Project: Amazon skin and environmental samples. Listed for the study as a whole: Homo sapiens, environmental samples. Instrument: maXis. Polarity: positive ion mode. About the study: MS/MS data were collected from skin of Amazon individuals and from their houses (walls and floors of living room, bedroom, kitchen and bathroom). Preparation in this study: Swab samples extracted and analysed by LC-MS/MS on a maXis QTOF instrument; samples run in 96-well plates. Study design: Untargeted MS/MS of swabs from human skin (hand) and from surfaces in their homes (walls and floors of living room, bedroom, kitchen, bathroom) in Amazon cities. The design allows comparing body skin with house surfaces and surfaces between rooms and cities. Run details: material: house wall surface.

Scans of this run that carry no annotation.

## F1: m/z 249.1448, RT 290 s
picco 85.0648: 10, picco 109.0633: 11, picco 126.0888: 11, picco 128.1487: 12, picco 135.0863: 12, picco 136.0871: 11, picco 149.0957: 11, picco 160.1154: 12, picco 163.1383: 12, picco 175.1201: 16, picco 175.1516: 22, picco 177.0670: 13, picco 191.1482: 11, picco 193.1241: 11, picco 217.1162: 22, picco 229.1095: 13, picco 247.1578: 11, picco 249.1455: 100

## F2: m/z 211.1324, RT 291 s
picco 95.0490: 26, picco 95.0867: 19, picco 107.0834: 20, picco 111.0420: 35, picco 125.0974: 18, picco 127.0798: 19, picco 130.0802: 16, picco 135.1188: 39, picco 136.0888: 19, picco 148.0625: 20, picco 153.0889: 18, picco 165.0484: 22, picco 167.1134: 30, picco 175.1461: 68, picco 181.0843: 17, picco 193.1203: 29, picco 193.1642: 36, picco 211.1358: 100

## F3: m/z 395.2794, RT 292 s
picco 109.0989: 48, picco 123.0801: 65, picco 127.0756: 42, picco 145.1046: 50, picco 159.1170: 43, picco 173.1433: 61, picco 181.1178: 41, picco 193.1622: 45, picco 195.1020: 43, picco 207.1362: 54, picco 209.1167: 49, picco 211.1620: 48, picco 375.2224: 44, picco 375.2611: 45, picco 377.2686: 100, picco 377.3285: 47, picco 378.2771: 42, picco 395.2851: 54

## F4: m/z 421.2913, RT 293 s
picco 107.0569: 10, picco 135.1189: 8, picco 146.9833: 10, picco 221.0838: 14, picco 223.0955: 8, picco 227.1311: 8, picco 232.0746: 8, picco 301.2015: 8, picco 309.1825: 11, picco 361.2339: 13, picco 362.2454: 9, picco 387.2536: 8, picco 403.2836: 12, picco 404.2797: 11, picco 419.1934: 10, picco 419.2414: 45, picco 419.2737: 44, picco 421.2942: 100

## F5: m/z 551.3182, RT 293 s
picco 119.0829: 18, picco 125.0954: 16, picco 165.0915: 19, picco 184.0745: 16, picco 207.0983: 17, picco 267.1595: 20, picco 333.1961: 16, picco 335.1807: 15, picco 369.2272: 16, picco 373.1839: 18, picco 385.2352: 18, picco 435.2786: 16, picco 450.2977: 22, picco 533.3153: 16, picco 548.3510: 29, picco 549.3032: 63, picco 549.3732: 88, picco 551.3173: 100

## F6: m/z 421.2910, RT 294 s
picco 127.0765: 10, picco 139.0761: 16, picco 141.0879: 10, picco 188.1071: 10, picco 211.0913: 12, picco 213.1136: 10, picco 227.1241: 12, picco 231.1243: 15, picco 235.1497: 10, picco 246.1405: 10, picco 263.1629: 11, picco 289.1585: 9, picco 331.1381: 10, picco 403.2289: 11, picco 403.2786: 22, picco 404.2061: 11, picco 419.2683: 72, picco 421.2926: 100

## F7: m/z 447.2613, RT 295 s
picco 121.1002: 41, picco 133.0635: 46, picco 133.1036: 38, picco 139.1075: 52, picco 227.1254: 63, picco 241.1440: 100, picco 246.1445: 54, picco 259.1539: 62, picco 276.2007: 76, picco 411.2405: 56, picco 427.2226: 46, picco 427.2698: 47, picco 429.2450: 63, picco 430.2552: 47, picco 431.2805: 39, picco 445.1808: 36, picco 445.2532: 53, picco 445.2913: 38

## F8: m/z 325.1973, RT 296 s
picco 93.0688: 76, picco 97.0665: 64, picco 105.0687: 81, picco 119.0848: 78, picco 123.0808: 80, picco 137.0654: 52, picco 153.0903: 88, picco 161.1033: 59, picco 183.0965: 69, picco 223.1364: 80, picco 245.1648: 53, picco 289.1682: 100, picco 291.1995: 91, picco 298.2583: 55, picco 307.1903: 77, picco 308.1956: 59, picco 308.2226: 67, picco 309.2088: 90

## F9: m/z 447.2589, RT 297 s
picco 107.0885: 39, picco 139.1108: 33, picco 165.0892: 33, picco 185.1146: 63, picco 193.1198: 36, picco 209.0723: 34, picco 221.1129: 38, picco 227.1250: 50, picco 233.1126: 37, picco 276.1989: 46, picco 277.2217: 34, picco 290.2090: 34, picco 411.2279: 53, picco 429.2482: 100, picco 430.2506: 43, picco 445.1973: 37, picco 445.2547: 63, picco 447.2631: 97

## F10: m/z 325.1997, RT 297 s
picco 85.0667: 56, picco 95.0819: 51, picco 99.0413: 47, picco 105.0715: 41, picco 107.0866: 41, picco 111.0781: 59, picco 129.0630: 48, picco 130.0495: 100, picco 147.0795: 49, picco 183.1006: 55, picco 205.1242: 38, picco 245.1958: 45, picco 279.1961: 56, picco 291.1986: 38, picco 306.2098: 40, picco 307.1905: 47, picco 309.2050: 51, picco 325.1974: 89

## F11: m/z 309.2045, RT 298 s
picco 95.0849: 26, picco 109.1056: 26, picco 113.0595: 32, picco 123.0767: 37, picco 135.0803: 37, picco 139.1096: 30, picco 140.1071: 26, picco 153.0890: 27, picco 173.1304: 32, picco 187.1130: 30, picco 193.1242: 71, picco 273.1832: 34, picco 275.1992: 30, picco 291.1942: 81, picco 293.2119: 36, picco 307.1814: 26, picco 307.2154: 28, picco 309.2015: 100

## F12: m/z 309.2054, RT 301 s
picco 95.0838: 71, picco 107.0843: 44, picco 137.0622: 41, picco 147.1181: 46, picco 151.0700: 56, picco 155.1105: 52, picco 167.1118: 47, picco 177.0935: 43, picco 181.1219: 43, picco 187.1524: 40, picco 193.0882: 58, picco 195.1024: 41, picco 257.1887: 64, picco 273.1835: 47, picco 291.1974: 98, picco 293.2055: 81, picco 307.1929: 44, picco 309.2018: 100

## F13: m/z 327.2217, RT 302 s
picco 95.0846: 52, picco 97.0624: 66, picco 105.0710: 51, picco 107.0840: 77, picco 109.0634: 70, picco 109.1027: 44, picco 111.0791: 46, picco 127.0730: 54, picco 129.0639: 63, picco 130.0468: 100, picco 147.0723: 59, picco 157.0960: 43, picco 161.1359: 81, picco 205.1234: 46, picco 307.1915: 45, picco 307.2175: 47, picco 309.2091: 49, picco 311.2179: 47

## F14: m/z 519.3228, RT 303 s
picco 119.0854: 8, picco 155.1089: 9, picco 157.0835: 14, picco 171.1019: 11, picco 177.0976: 11, picco 207.1056: 8, picco 230.1188: 10, picco 237.1115: 9, picco 263.1277: 10, picco 277.1455: 9, picco 291.1051: 8, picco 335.1830: 9, picco 338.2405: 9, picco 461.2881: 12, picco 501.3174: 15, picco 501.3486: 15, picco 517.3071: 35, picco 519.3243: 100

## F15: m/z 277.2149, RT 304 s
picco 95.0845: 29, picco 114.0990: 32, picco 119.0855: 43, picco 125.0989: 30, picco 135.1165: 64, picco 151.1167: 32, picco 161.1057: 31, picco 173.1376: 32, picco 177.1594: 61, picco 191.1181: 32, picco 201.1680: 51, picco 213.1616: 38, picco 215.1059: 31, picco 225.1637: 45, picco 236.0770: 30, picco 267.1463: 31, picco 271.1024: 30, picco 277.2140: 100

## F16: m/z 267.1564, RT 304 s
picco 95.0838: 11, picco 123.1168: 10, picco 125.0818: 9, picco 135.0813: 10, picco 135.1164: 10, picco 139.1087: 12, picco 149.0632: 9, picco 163.1130: 11, picco 163.1460: 9, picco 167.1391: 11, picco 173.1326: 10, picco 182.1532: 9, picco 215.1876: 11, picco 239.1691: 9, picco 247.1266: 10, picco 249.1475: 13, picco 251.2012: 18, picco 267.1557: 100

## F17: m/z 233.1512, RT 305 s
picco 84.0813: 5, picco 87.0430: 11, picco 95.0432: 4, picco 127.1067: 5, picco 130.0826: 5, picco 143.0665: 4, picco 172.0995: 11, picco 173.0952: 5, picco 173.1318: 4, picco 175.0256: 4, picco 175.1387: 6, picco 176.0845: 5, picco 187.1511: 5, picco 191.1760: 5, picco 197.0563: 5, picco 217.1521: 5, picco 229.0347: 6, picco 233.1527: 100

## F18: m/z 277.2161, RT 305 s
picco 97.0677: 26, picco 99.0791: 37, picco 113.0250: 33, picco 119.0899: 34, picco 121.0986: 73, picco 127.0798: 30, picco 131.0867: 48, picco 149.0243: 83, picco 149.1386: 31, picco 186.0919: 26, picco 193.1244: 27, picco 201.1659: 38, picco 203.1823: 40, picco 217.2077: 29, picco 241.2040: 49, picco 257.1397: 28, picco 259.2098: 30, picco 277.2140: 100

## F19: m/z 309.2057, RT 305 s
picco 99.0424: 34, picco 109.0677: 32, picco 109.1023: 31, picco 113.0588: 51, picco 123.0793: 32, picco 125.0941: 93, picco 139.1054: 41, picco 149.0974: 48, picco 151.0726: 36, picco 193.1222: 40, picco 195.1393: 38, picco 230.1462: 31, picco 233.1552: 34, picco 267.1239: 31, picco 271.1796: 39, picco 273.1876: 100, picco 291.1932: 93, picco 309.2025: 57

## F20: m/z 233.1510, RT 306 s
picco 77.0416: 7, picco 86.0561: 6, picco 95.0834: 10, picco 99.0818: 6, picco 105.0688: 6, picco 125.0931: 6, picco 149.0779: 7, picco 161.0933: 6, picco 172.0943: 20, picco 173.8676: 7, picco 185.0899: 8, picco 190.1301: 6, picco 191.1815: 7, picco 202.0806: 6, picco 204.1064: 7, picco 215.1353: 11, picco 217.1023: 6, picco 233.1501: 100

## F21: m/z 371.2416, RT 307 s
picco 95.0853: 12, picco 130.0482: 14, picco 133.1005: 11, picco 137.0949: 9, picco 151.1085: 15, picco 163.0717: 13, picco 167.1023: 11, picco 177.1271: 11, picco 197.1205: 12, picco 199.1044: 11, picco 258.1417: 11, picco 274.1555: 9, picco 313.2189: 13, picco 353.2356: 13, picco 354.2325: 10, picco 356.2365: 9, picco 369.2292: 13, picco 371.2416: 100

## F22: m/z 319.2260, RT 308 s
picco 91.0584: 35, picco 107.0868: 50, picco 121.0987: 34, picco 147.1147: 32, picco 163.1104: 32, picco 173.1057: 28, picco 187.1485: 28, picco 211.1071: 29, picco 217.1639: 33, picco 254.2001: 46, picco 255.2132: 57, picco 259.1746: 29, picco 273.2220: 63, picco 301.2192: 49, picco 303.1593: 31, picco 303.1930: 31, picco 317.1580: 41, picco 319.2270: 100

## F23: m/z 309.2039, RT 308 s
picco 93.0674: 43, picco 99.0423: 48, picco 105.0680: 49, picco 123.0816: 53, picco 133.0631: 75, picco 137.0601: 69, picco 155.1030: 51, picco 162.0679: 53, picco 181.1275: 46, picco 195.1216: 46, picco 235.0721: 43, picco 236.0835: 50, picco 249.1198: 42, picco 273.1849: 69, picco 291.1954: 84, picco 293.2076: 85, picco 307.1906: 69, picco 309.2050: 100

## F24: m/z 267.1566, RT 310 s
picco 109.0630: 26, picco 109.0989: 24, picco 111.0805: 24, picco 111.1183: 14, picco 125.0620: 17, picco 137.0963: 16, picco 139.1113: 22, picco 145.1022: 17, picco 151.1191: 14, picco 161.1312: 15, picco 191.1817: 19, picco 215.1792: 16, picco 233.1915: 17, picco 237.1263: 15, picco 247.1115: 16, picco 249.2537: 16, picco 251.2059: 20, picco 267.1566: 100

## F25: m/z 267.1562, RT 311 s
picco 121.0981: 22, picco 124.1120: 14, picco 125.0573: 15, picco 134.1107: 14, picco 143.0830: 17, picco 145.1067: 15, picco 147.1156: 19, picco 153.0951: 16, picco 167.1416: 14, picco 170.1805: 14, picco 181.0842: 14, picco 186.1142: 20, picco 191.1070: 18, picco 209.1134: 16, picco 251.1662: 39, picco 251.1987: 19, picco 255.1222: 14, picco 267.1543: 100

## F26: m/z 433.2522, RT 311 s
picco 95.0858: 13, picco 145.1001: 12, picco 147.1181: 10, picco 179.0658: 11, picco 227.1251: 14, picco 237.1472: 10, picco 245.1404: 12, picco 262.2203: 13, picco 263.2180: 10, picco 275.1732: 12, picco 333.1701: 11, picco 333.2100: 10, picco 414.2054: 10, picco 415.2370: 14, picco 417.2595: 12, picco 431.2368: 21, picco 431.2676: 19, picco 433.2555: 100

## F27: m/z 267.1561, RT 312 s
picco 83.0834: 13, picco 111.1135: 9, picco 119.0811: 9, picco 123.0788: 10, picco 125.0596: 9, picco 135.1164: 17, picco 159.1158: 9, picco 165.1352: 9, picco 171.0972: 9, picco 177.0962: 10, picco 178.1401: 10, picco 187.1482: 9, picco 209.1499: 11, picco 223.1278: 9, picco 231.1423: 9, picco 233.1567: 10, picco 249.1468: 12, picco 267.1567: 100

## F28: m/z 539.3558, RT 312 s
picco 95.0872: 62, picco 99.0425: 51, picco 107.0858: 53, picco 125.0931: 59, picco 143.1049: 85, picco 155.1081: 53, picco 184.0755: 100, picco 207.1373: 51, picco 235.1398: 52, picco 245.1353: 71, picco 251.1256: 55, picco 351.2606: 54, picco 519.3339: 54, picco 521.3453: 66, picco 522.3428: 53, picco 523.3517: 67, picco 536.3391: 88, picco 537.3324: 58

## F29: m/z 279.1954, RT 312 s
picco 107.0855: 52, picco 109.0987: 64, picco 127.0752: 60, picco 135.1151: 48, picco 149.0211: 100, picco 149.1336: 47, picco 153.1280: 45, picco 160.1230: 39, picco 161.1271: 57, picco 173.1298: 78, picco 175.1458: 84, picco 183.1016: 55, picco 261.1803: 70, picco 261.2191: 50, picco 263.1917: 42, picco 263.2192: 94, picco 277.1688: 46, picco 279.1991: 74

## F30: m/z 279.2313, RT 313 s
picco 93.0676: 22, picco 97.1026: 23, picco 109.0997: 33, picco 121.1013: 53, picco 122.1048: 24, picco 142.0908: 22, picco 149.0230: 39, picco 173.1344: 42, picco 175.1493: 44, picco 206.0993: 25, picco 233.2388: 22, picco 235.1712: 33, picco 236.0985: 28, picco 239.1293: 26, picco 260.1418: 23, picco 261.1858: 36, picco 261.2166: 37, picco 279.2276: 100
